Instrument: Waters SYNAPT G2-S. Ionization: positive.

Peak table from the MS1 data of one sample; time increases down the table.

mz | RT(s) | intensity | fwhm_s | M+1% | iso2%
237.637 | 757 | 2.6e2 | 3 | - | -
325.697 | 758 | 2.6e2 | 2 | - | -
435.235 | 758 | 2.7e2 | 2 | - | -
515.291 | 759 | 2.8e2 | 1 | - | -
318.187 | 759 | 2.9e2 | 2 | - | -
408.224 | 760 | 3.6e2 | 1 | 28 | -
237.634 | 760 | 3.3e2 | 1 | - | -
270.219 | 760 | 2.8e2 | 4 | - | -
237.636 | 760 | 2.7e2 | 3 | - | -
418.242 | 760 | 2.6e2 | 2 | - | -
419.239 | 761 | 2.4e2 | 3 | - | -
161.028 | 761 | 2.9e2 | 2 | - | -
464.244 | 762 | 3.4e2 | 1 | - | -
435.245 | 762 | 2.7e2 | 2 | - | -
260.167 | 762 | 3.2e2 | 2 | - | -
475.246 | 762 | 2.9e2 | 1 | - | -
450.236 | 762 | 3.2e2 | 2 | - | -
489.276 | 763 | 4.7e2 | 2 | - | -
69.034 | 763 | 3.9e2 | 2 | - | -
298.107 | 763 | 2.7e2 | 1 | - | -
419.230 | 763 | 2.7e2 | 1 | - | -
507.320 | 763 | 2.6e2 | 3 | - | -
279.093 | 764 | 3.3e2 | 4 | - | -
237.634 | 764 | 2.4e2 | 2 | - | -
189.058 | 764 | 2.6e2 | 6 | - | -
260.667 | 764 | 2.7e2 | 2 | - | -
464.252 | 764 | 4.3e2 | 3 | - | -
231.637 | 764 | 2.9e2 | 4 | - | -
303.069 | 765 | 2.4e2 | 3 | - | -
336.229 | 765 | 2.5e2 | 2 | - | -
534.284 | 765 | 2.9e2 | 4 | - | -
304.191 | 765 | 2.6e2 | 10 | - | -
519.324 | 766 | 3.0e2 | 4 | - | -
479.267 | 766 | 2.5e2 | 1 | - | -
408.221 | 767 | 3.8e2 | 3 | - | -
161.027 | 767 | 2.9e2 | 1 | - | -
434.230 | 767 | 2.8e2 | 2 | - | -
317.199 | 767 | 2.4e2 | 3 | 51 | -
434.245 | 767 | 4.4e2 | 5 | - | -
168.618 | 767 | 3.5e2 | 3 | - | -
279.095 | 767 | 3.2e2 | 7 | - | -
294.668 | 769 | 3.0e2 | 3 | - | -
424.254 | 769 | 2.9e2 | 3 | - | -
237.635 | 769 | 2.9e2 | 1 | - | -
270.041 | 769 | 3.3e2 | 5 | - | -
254.665 | 769 | 2.9e2 | 3 | - | -
231.635 | 769 | 2.4e2 | 4 | - | -
434.253 | 769 | 2.8e2 | 2 | - | -
435.251 | 770 | 2.8e2 | 2 | - | -
397.282 | 770 | 3.6e2 | 6 | - | -
494.263 | 770 | 2.4e2 | 2 | - | -
302.688 | 771 | 2.5e2 | 2 | - | -
476.278 | 771 | 2.6e2 | 2 | - | -
562.320 | 771 | 2.4e2 | 4 | - | -
161.027 | 771 | 3.4e2 | 2 | - | -
387.195 | 771 | 2.4e2 | 3 | - | -
317.200 | 772 | 3.4e2 | 2 | 37 | -
279.093 | 772 | 3.8e2 | 2 | - | -
423.249 | 772 | 3.5e2 | 2 | - | -
111.092 | 772 | 2.4e2 | 4 | - | -
198.161 | 772 | 2.4e2 | 1 | - | -
381.287 | 773 | 2.9e2 | 6 | - | -
475.246 | 773 | 2.8e2 | 1 | 43 | -
352.199 | 773 | 4.3e2 | 1 | - | -
450.233 | 774 | 2.7e2 | 1 | - | -
489.271 | 775 | 2.9e2 | 2 | - | -
479.266 | 775 | 3.3e2 | 2 | - | -
270.218 | 775 | 3.0e2 | 2 | - | -
387.196 | 775 | 2.4e2 | 2 | - | -
434.231 | 776 | 4.0e2 | 2 | - | -
69.034 | 776 | 3.0e2 | 1 | - | -
388.178 | 776 | 2.8e2 | 3 | - | -
449.240 | 776 | 2.5e2 | 2 | - | -
352.197 | 777 | 3.3e2 | 2 | - | -
448.247 | 777 | 3.2e2 | 2 | - | -
271.203 | 777 | 2.7e2 | 3 | - | -
279.094 | 778 | 3.2e2 | 3 | - | -
464.254 | 778 | 3.2e2 | 2 | - | -
449.227 | 778 | 4.4e2 | 4 | - | -
304.190 | 778 | 2.9e2 | 4 | - | -
273.665 | 778 | 2.8e2 | 1 | - | -
260.164 | 779 | 4.5e2 | 2 | - | -
317.197 | 779 | 3.0e2 | 3 | - | -
237.636 | 779 | 2.9e2 | 8 | - | -
189.058 | 779 | 2.7e2 | 5 | - | -
419.224 | 779 | 2.6e2 | 3 | - | -
435.252 | 780 | 3.4e2 | 2 | - | -
507.322 | 780 | 2.7e2 | 4 | - | -
231.637 | 780 | 2.6e2 | 4 | - | -
450.235 | 780 | 2.6e2 | 3 | - | -
408.218 | 782 | 3.2e2 | 4 | - | -
534.287 | 782 | 3.1e2 | 3 | - | -
435.241 | 783 | 3.4e2 | 4 | - | -
408.224 | 783 | 2.4e2 | 6 | - | -
69.034 | 783 | 2.5e2 | 7 | - | -
270.219 | 783 | 2.9e2 | 1 | - | -
479.265 | 783 | 4.6e2 | 3 | - | -
489.265 | 784 | 3.1e2 | 2 | - | -
544.308 | 784 | 2.4e2 | 3 | 44 | -
519.328 | 784 | 2.5e2 | 1 | - | -
302.690 | 785 | 2.6e2 | 2 | - | -
464.244 | 785 | 2.5e2 | 2 | - | -
352.194 | 785 | 2.8e2 | 2 | - | -
503.292 | 785 | 2.7e2 | 2 | - | -
450.231 | 785 | 3.5e2 | 2 | - | -
476.282 | 785 | 2.4e2 | 3 | - | -
433.262 | 785 | 3.2e2 | 3 | - | -
237.635 | 785 | 2.8e2 | 1 | - | -
271.205 | 785 | 2.5e2 | 2 | - | -
434.256 | 785 | 3.0e2 | 3 | - | -
279.094 | 786 | 3.7e2 | 5 | - | -
489.278 | 786 | 3.9e2 | 2 | - | -
423.254 | 786 | 4.7e2 | 1 | - | -
213.159 | 787 | 2.4e2 | 2 | - | -
387.196 | 787 | 3.0e2 | 1 | - | -
435.218 | 787 | 2.7e2 | 2 | - | -
465.248 | 787 | 2.4e2 | 2 | - | -
519.318 | 787 | 3.4e2 | 1 | - | -
419.221 | 787 | 2.9e2 | 2 | - | -
562.319 | 787 | 2.7e2 | 2 | - | -
336.228 | 787 | 2.4e2 | 2 | - | -
430.236 | 787 | 2.8e2 | 2 | - | -
450.237 | 787 | 2.4e2 | 3 | - | -
189.058 | 788 | 3.8e2 | 2 | - | -
294.669 | 788 | 3.3e2 | 5 | - | -
476.243 | 788 | 2.5e2 | 4 | - | -
273.664 | 788 | 2.4e2 | 3 | - | -
98.976 | 788 | 2.9e2 | 2 | - | -
562.314 | 789 | 3.8e2 | 2 | - | -
389.208 | 789 | 4.0e2 | 2 | - | -
161.027 | 789 | 3.1e2 | 2 | - | -
317.199 | 789 | 3.0e2 | 5 | - | -
408.222 | 790 | 3.2e2 | 2 | 28 | -
221.030 | 790 | 2.6e2 | 3 | - | -
255.172 | 790 | 2.5e2 | 1 | - | -
389.213 | 790 | 3.3e2 | 2 | - | -
448.248 | 790 | 3.0e2 | 3 | - | -
237.637 | 790 | 2.5e2 | 2 | - | -
434.259 | 790 | 3.5e2 | 2 | - | -
213.160 | 790 | 3.3e2 | 4 | - | -
435.243 | 790 | 3.3e2 | 3 | - | -
465.256 | 790 | 2.9e2 | 2 | - | -
489.272 | 790 | 3.0e2 | 4 | - | -
432.204 | 790 | 2.7e2 | 2 | - | -
448.250 | 791 | 2.5e2 | 1 | - | -
503.288 | 791 | 2.4e2 | 2 | - | -
231.637 | 791 | 2.7e2 | 1 | - | -
479.268 | 791 | 4.1e2 | 2 | - | -
494.266 | 792 | 2.5e2 | 2 | - | -
294.672 | 792 | 2.6e2 | 1 | - | -
302.692 | 792 | 2.4e2 | 5 | - | -
161.028 | 792 | 2.9e2 | 1 | - | -
325.193 | 792 | 3.6e2 | 3 | - | -
475.251 | 792 | 3.0e2 | 5 | - | -
449.240 | 792 | 2.6e2 | 2 | - | -
562.319 | 793 | 3.2e2 | 6 | - | -
434.251 | 795 | 2.8e2 | 5 | - | -
419.221 | 796 | 2.9e2 | 1 | - | -
352.199 | 796 | 2.9e2 | 4 | - | -
479.260 | 796 | 2.7e2 | 6 | - | -
304.192 | 796 | 2.6e2 | 5 | - | -
296.195 | 797 | 3.1e2 | 2 | - | -
189.059 | 797 | 2.8e2 | 1 | - | -
489.276 | 797 | 3.3e2 | 2 | - | -
465.252 | 798 | 3.3e2 | 1 | - | -
397.286 | 798 | 3.1e2 | 1 | - | -
489.268 | 798 | 3.4e2 | 5 | - | -
273.666 | 798 | 2.5e2 | 1 | - | -
298.108 | 798 | 2.4e2 | 2 | - | -
388.178 | 798 | 2.7e2 | 1 | 40 | -
254.667 | 799 | 2.9e2 | 1 | - | -
465.245 | 799 | 2.6e2 | 4 | - | -
381.283 | 799 | 2.9e2 | 2 | - | -
475.246 | 800 | 4.3e2 | 5 | - | -
415.255 | 800 | 3.6e2 | 2 | - | -
168.618 | 800 | 3.4e2 | 3 | - | -
485.279 | 800 | 3.7e2 | 8 | - | -
408.218 | 800 | 2.7e2 | 3 | - | -
325.696 | 800 | 2.9e2 | 2 | 33 | -
489.275 | 800 | 3.8e2 | 1 | - | -
294.669 | 801 | 3.4e2 | 2 | 36 | -
424.255 | 801 | 2.4e2 | 4 | - | -
317.199 | 801 | 4.0e2 | 4 | - | -
271.202 | 801 | 4.4e2 | 6 | - | -
544.306 | 801 | 4.0e2 | 5 | - | -
534.285 | 801 | 3.7e2 | 6 | - | -
432.206 | 801 | 3.8e2 | 2 | - | -
493.253 | 801 | 3.8e2 | 1 | - | -
435.244 | 801 | 3.5e2 | 3 | - | -
415.259 | 802 | 2.4e2 | 2 | - | -
479.263 | 802 | 4.5e2 | 4 | - | -
503.292 | 802 | 3.8e2 | 2 | - | -
336.229 | 802 | 2.5e2 | 1 | - | -
273.666 | 802 | 3.2e2 | 1 | - | -
408.222 | 802 | 3.5e2 | 2 | - | -
170.130 | 802 | 2.4e2 | 1 | - | -
279.093 | 803 | 3.6e2 | 6 | - | -
296.194 | 803 | 3.0e2 | 2 | - | -
419.219 | 803 | 2.9e2 | 7 | 46 | -
434.258 | 803 | 3.0e2 | 1 | - | -
260.666 | 804 | 2.4e2 | 3 | - | -
503.286 | 804 | 2.9e2 | 2 | - | -
489.271 | 804 | 4.3e2 | 5 | - | -
434.257 | 804 | 3.2e2 | 4 | - | -
273.664 | 804 | 3.0e2 | 5 | - | -
352.200 | 805 | 2.9e2 | 4 | - | -
476.251 | 805 | 2.4e2 | 2 | - | -
387.196 | 805 | 3.1e2 | 7 | - | -
419.244 | 805 | 2.5e2 | 1 | - | -
237.636 | 805 | 2.5e2 | 2 | 39 | -
449.237 | 805 | 4.7e2 | 4 | - | -
325.697 | 806 | 2.8e2 | 4 | - | -
304.192 | 806 | 2.7e2 | 2 | - | -
371.201 | 806 | 2.4e2 | 5 | - | -
465.246 | 806 | 3.0e2 | 2 | - | -
69.034 | 806 | 2.7e2 | 4 | - | -
306.136 | 806 | 2.6e2 | 2 | - | -
303.070 | 808 | 3.2e2 | 5 | - | -
476.245 | 809 | 3.3e2 | 3 | - | -
254.666 | 809 | 3.2e2 | 5 | - | -
270.217 | 809 | 2.6e2 | 4 | - | -
432.207 | 810 | 4.8e2 | 2 | - | -
476.274 | 810 | 4.5e2 | 3 | - | -
245.067 | 810 | 3.4e2 | 6 | - | -
310.190 | 810 | 2.8e2 | 2 | - | -
448.250 | 810 | 2.8e2 | 4 | - | -
517.302 | 810 | 2.5e2 | 1 | - | -
98.976 | 810 | 3.9e2 | 2 | - | -
534.286 | 810 | 3.0e2 | 2 | - | -
271.205 | 811 | 3.6e2 | 2 | - | -
485.279 | 811 | 3.9e2 | 8 | - | -
387.195 | 811 | 2.8e2 | 1 | - | -
476.283 | 811 | 4.4e2 | 2 | - | -
503.292 | 811 | 3.7e2 | 4 | - | -
465.251 | 811 | 3.1e2 | 8 | - | -
352.200 | 811 | 2.9e2 | 1 | - | -
435.240 | 812 | 4.7e2 | 6 | - | -
298.109 | 812 | 3.4e2 | 2 | - | -
279.094 | 812 | 3.4e2 | 6 | - | -
389.211 | 812 | 4.5e2 | 2 | - | -
489.261 | 812 | 3.5e2 | 1 | - | -
448.246 | 812 | 2.7e2 | 5 | - | -
382.289 | 812 | 2.5e2 | 2 | - | -
419.222 | 812 | 3.9e2 | 3 | - | -
432.207 | 812 | 3.7e2 | 2 | - | -
397.281 | 813 | 3.8e2 | 4 | - | -
352.196 | 813 | 3.1e2 | 3 | - | -
563.317 | 813 | 2.8e2 | 1 | 47 | -
254.668 | 813 | 2.4e2 | 2 | - | -
397.279 | 813 | 3.2e2 | 2 | - | -
432.201 | 813 | 3.1e2 | 2 | 32 | -
620.303 | 814 | 2.4e2 | 3 | - | -
563.320 | 814 | 3.9e2 | 1 | - | -
434.259 | 814 | 3.4e2 | 5 | - | -
544.297 | 814 | 3.0e2 | 1 | - | -
325.197 | 814 | 4.8e2 | 1 | - | -
189.059 | 814 | 2.8e2 | 3 | - | -
254.665 | 815 | 2.6e2 | 3 | - | -
435.255 | 815 | 4.5e2 | 1 | - | -
387.199 | 815 | 2.4e2 | 2 | - | -
389.215 | 815 | 3.1e2 | 2 | - | -
189.057 | 815 | 2.9e2 | 1 | - | -
310.193 | 815 | 2.4e2 | 2 | - | -
515.290 | 815 | 4.6e2 | 2 | - | -
419.240 | 815 | 4.2e2 | 5 | - | -
408.222 | 816 | 3.9e2 | 4 | - | -
231.635 | 816 | 3.4e2 | 4 | - | -
225.162 | 816 | 3.3e2 | 1 | - | -
237.635 | 816 | 2.7e2 | 5 | - | -
465.259 | 816 | 2.6e2 | 4 | - | -
560.298 | 817 | 2.4e2 | 6 | - | -
245.068 | 817 | 2.7e2 | 2 | - | -
408.218 | 817 | 2.7e2 | 2 | - | -
111.092 | 817 | 2.7e2 | 2 | - | -
294.672 | 818 | 2.8e2 | 6 | - | -
388.178 | 818 | 3.7e2 | 2 | - | -
254.666 | 818 | 3.4e2 | 1 | - | -
271.202 | 818 | 3.3e2 | 4 | - | -
389.207 | 818 | 3.0e2 | 2 | - | -
461.231 | 818 | 2.4e2 | 4 | - | -
161.027 | 818 | 2.5e2 | 5 | - | -
296.197 | 819 | 3.9e2 | 1 | - | -
419.232 | 819 | 3.0e2 | 2 | - | -
448.250 | 819 | 4.2e2 | 2 | - | -
450.236 | 819 | 2.4e2 | 7 | - | -
493.253 | 820 | 3.5e2 | 3 | - | -
476.282 | 820 | 4.8e2 | 3 | - | -
489.269 | 820 | 3.8e2 | 6 | - | -
279.094 | 820 | 3.6e2 | 3 | 26 | -
388.182 | 820 | 3.6e2 | 3 | - | -
98.976 | 820 | 4.1e2 | 3 | - | -
508.320 | 820 | 2.7e2 | 4 | - | -
434.260 | 820 | 2.6e2 | 6 | - | -
387.200 | 822 | 2.6e2 | 3 | - | -
432.206 | 822 | 3.3e2 | 3 | - | -
317.699 | 822 | 2.6e2 | 3 | - | -
311.194 | 822 | 3.2e2 | 3 | - | -
352.196 | 822 | 2.4e2 | 1 | - | -
296.194 | 823 | 3.8e2 | 1 | - | -
560.307 | 823 | 3.2e2 | 4 | - | -
302.691 | 823 | 2.8e2 | 1 | - | -
271.201 | 823 | 3.8e2 | 2 | - | -
518.295 | 823 | 2.7e2 | 5 | - | -
245.067 | 823 | 3.5e2 | 7 | - | -
545.312 | 823 | 2.4e2 | 2 | - | -
387.196 | 823 | 4.7e2 | 2 | - | -
389.212 | 823 | 4.5e2 | 4 | - | -
493.253 | 823 | 2.5e2 | 1 | - | -
231.636 | 823 | 4.4e2 | 2 | - | -
620.305 | 823 | 3.4e2 | 3 | 38 | -
534.286 | 823 | 3.0e2 | 3 | - | -
213.160 | 824 | 3.0e2 | 4 | - | -
448.249 | 825 | 3.4e2 | 3 | - | -
317.194 | 825 | 3.1e2 | 2 | - | -
254.665 | 825 | 4.5e2 | 2 | - | -
221.030 | 825 | 4.4e2 | 2 | - | -
237.635 | 825 | 2.7e2 | 3 | - | -
461.231 | 825 | 2.6e2 | 2 | - | -
507.325 | 825 | 3.4e2 | 2 | - | -
388.184 | 825 | 3.5e2 | 2 | - | -
423.252 | 825 | 3.3e2 | 1 | 42 | -
352.196 | 825 | 2.6e2 | 2 | - | -
271.203 | 826 | 3.8e2 | 2 | - | -
499.300 | 826 | 2.7e2 | 3 | - | -
545.306 | 826 | 2.7e2 | 4 | 47 | -
189.059 | 826 | 2.5e2 | 4 | - | -
298.112 | 826 | 2.4e2 | 3 | - | -
461.236 | 827 | 3.0e2 | 2 | - | -
388.178 | 827 | 4.4e2 | 2 | - | -
479.255 | 827 | 3.8e2 | 5 | - | -
489.263 | 827 | 3.6e2 | 3 | - | -
515.293 | 828 | 4.6e2 | 1 | - | -
408.223 | 828 | 2.7e2 | 3 | - | -
434.259 | 828 | 4.1e2 | 7 | - | -
560.300 | 828 | 3.0e2 | 3 | - | -
476.244 | 828 | 2.7e2 | 3 | - | -
516.291 | 828 | 2.4e2 | 1 | - | -
98.977 | 828 | 3.2e2 | 2 | - | -
550.312 | 828 | 2.8e2 | 2 | - | -
451.245 | 829 | 3.0e2 | 2 | - | -
260.665 | 829 | 2.8e2 | 3 | - | -
486.285 | 829 | 2.8e2 | 2 | - | -
539.245 | 829 | 4.8e2 | 2 | - | -
461.231 | 829 | 2.7e2 | 3 | - | -
389.211 | 830 | 4.3e2 | 5 | - | -
191.147 | 830 | 2.9e2 | 2 | - | -
436.254 | 830 | 2.5e2 | 7 | - | -
563.319 | 830 | 3.3e2 | 8 | - | -
397.280 | 830 | 3.2e2 | 1 | - | -
294.667 | 830 | 2.7e2 | 3 | - | -
451.248 | 830 | 2.6e2 | 3 | - | -
518.298 | 830 | 2.5e2 | 1 | - | -
351.239 | 830 | 2.4e2 | 2 | - | -
271.205 | 830 | 2.4e2 | 2 | - | -
432.206 | 830 | 3.8e2 | 9 | - | -
548.302 | 830 | 2.9e2 | 1 | - | -
352.199 | 830 | 4.1e2 | 1 | - | -
231.632 | 830 | 2.5e2 | 1 | - | -
294.218 | 831 | 2.4e2 | 2 | - | -
310.190 | 831 | 3.4e2 | 3 | - | -
448.248 | 831 | 3.2e2 | 3 | - | -
516.292 | 831 | 2.7e2 | 6 | - | -
499.296 | 831 | 4.5e2 | 5 | - | -
170.130 | 831 | 3.1e2 | 1 | - | -
476.256 | 831 | 3.5e2 | 2 | - | -
418.189 | 831 | 3.1e2 | 2 | - | -
633.387 | 831 | 2.6e2 | 2 | - | -
237.636 | 832 | 3.9e2 | 2 | 43 | -
423.254 | 832 | 2.8e2 | 6 | - | -
472.283 | 832 | 2.4e2 | 12 | - | -
317.202 | 832 | 3.2e2 | 1 | - | -
294.696 | 832 | 2.4e2 | 1 | - | -
189.057 | 832 | 2.8e2 | 1 | - | -
476.244 | 833 | 2.9e2 | 2 | - | -
294.669 | 833 | 2.7e2 | 6 | - | -
317.701 | 833 | 4.4e2 | 4 | - | -
419.240 | 833 | 3.8e2 | 8 | - | -
271.203 | 833 | 3.6e2 | 6 | - | -
480.264 | 833 | 2.8e2 | 8 | - | -
517.307 | 833 | 3.1e2 | 3 | - | -
544.315 | 834 | 3.6e2 | 4 | - | -
530.287 | 834 | 2.6e2 | 6 | - | -
225.161 | 836 | 3.6e2 | 4 | - | -
550.309 | 836 | 2.9e2 | 2 | - | -
560.305 | 836 | 2.4e2 | 2 | - | -
231.638 | 837 | 3.7e2 | 3 | - | -
279.094 | 837 | 2.9e2 | 7 | - | -
465.242 | 838 | 2.8e2 | 2 | - | -
303.070 | 838 | 3.9e2 | 4 | - | -
436.245 | 838 | 3.0e2 | 2 | - | -
310.693 | 838 | 2.5e2 | 1 | - | -
382.290 | 838 | 3.2e2 | 4 | - | -
515.284 | 838 | 2.5e2 | 1 | - | -
620.304 | 839 | 4.7e2 | 4 | - | -
486.281 | 839 | 3.1e2 | 5 | - | -
260.664 | 839 | 2.4e2 | 2 | - | -
403.259 | 839 | 2.6e2 | 3 | - | -
255.170 | 839 | 2.4e2 | 5 | - | -
238.139 | 839 | 2.4e2 | 3 | - | -
516.298 | 840 | 3.0e2 | 2 | - | -
